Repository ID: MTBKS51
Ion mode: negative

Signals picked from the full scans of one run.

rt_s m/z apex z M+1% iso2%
105 872.954 1.1e1 - - -
106 540.041 3.2e1 - - -
106 1021.133 1.7e1 - - -
108 632.170 3.3e1 - - -
108 437.028 1.7e1 - - -
108 191.022 8.3e0 - - -
108 450.052 2.4e1 - - -
108 188.056 2.3e1 - - -
108 160.898 6.9e0 - - -
108 122.894 6.1e0 - - -
109 1045.310 4.4e1 - - -
109 647.199 2.1e1 - - -
109 179.055 1.1e1 - - -
110 565.040 3.1e1 - - -
110 102.053 1.6e1 - - -
110 183.018 1.5e1 - - -
110 479.934 9.5e0 - - -
110 1207.344 3.1e1 - - -
110 498.100 1.4e1 - - -
111 120.996 2.2e1 - - -
111 461.013 8.5e0 - - -
112 935.287 6.3e1 - - -
112 331.949 2.3e1 - - -
112 629.175 1.9e1 - - -
112 134.871 1.0e1 - - -
112 307.010 1.5e1 - - -
113 352.009 4.8e1 - - -
113 861.168 2.0e1 - - -
113 469.084 1.3e1 - - -
113 353.001 1.0e1 - - -
113 646.183 1.0e1 - - -
113 378.017 2.9e1 - - -
113 111.008 6.1e0 - - -
114 344.036 4.3e1 - - -
114 307.087 1.4e1 - - -
114 306.075 5.2e1 - - -
114 180.062 3.9e1 - - -
114 1340.405 2.9e1 - - -
114 651.086 2.5e1 - - -
114 704.016 1.0e1 - - -
114 480.047 8.1e0 - - -
115 650.100 2.5e1 - - -
115 669.182 2.4e1 - - -
115 117.018 1.2e1 - - -
115 1339.368 6.0e1 - - -
116 326.106 5.5e1 - - -
116 1079.331 1.3e1 - - -
117 183.007 1.7e1 - - -
117 911.241 4.8e1 - - -
118 178.048 6.3e1 - - -
118 911.255 4.2e1 - - -
118 341.110 2.4e1 - - -
118 620.002 1.8e1 - - -
118 484.105 7.1e0 - - -
118 218.878 6.1e0 - - -
118 246.048 8.1e0 - - -
119 765.219 3.3e1 - - -
119 130.085 3.2e1 - - -
119 816.111 1.8e1 - - -
119 143.043 7.2e0 - - -
119 440.030 7.1e0 - - -
119 685.179 3.2e1 - - -
119 260.025 2.3e1 - - -
119 1169.314 2.0e1 - - -
119 186.018 1.6e1 - - -
120 1059.312 1.7e1 - - -
120 159.895 8.1e0 - - -
120 1547.465 3.9e1 - - -
120 520.060 1.3e1 - - -
120 122.897 8.8e0 - - -
121 453.050 2.3e1 - - -
121 668.090 1.0e1 - - -
121 161.045 2.3e1 - - -
121 103.918 1.1e1 - - -
122 612.140 3.3e1 - - -
122 1007.264 1.7e1 1 59 -
122 779.229 1.5e1 - - -
123 661.174 1.4e1 - - -
123 1548.426 9.1e0 - - -
123 150.044 1.1e1 - - -
124 161.043 5.0e1 - - -
124 282.080 4.5e1 1 14 -
124 926.277 2.0e1 - - -
124 132.866 8.0e0 - - -
124 130.086 2.9e1 - - -
124 116.929 1.7e1 - - -
124 1853.600 1.1e1 - - -
125 738.082 1.0e1 - - -
125 1079.326 5.1e1 - - -
125 104.926 6.1e0 - - -
126 1079.799 3.9e1 1 31 -
126 1151.830 2.3e1 - - -
126 113.022 2.1e1 - - -
127 1232.366 3.4e1 2 88 -
127 1324.397 2.2e1 - - -
127 1385.907 1.9e1 2 142 -
127 183.011 1.8e1 - - -
127 134.862 1.3e1 - - -
127 835.256 1.0e1 - - -
127 156.891 8.1e0 - - -
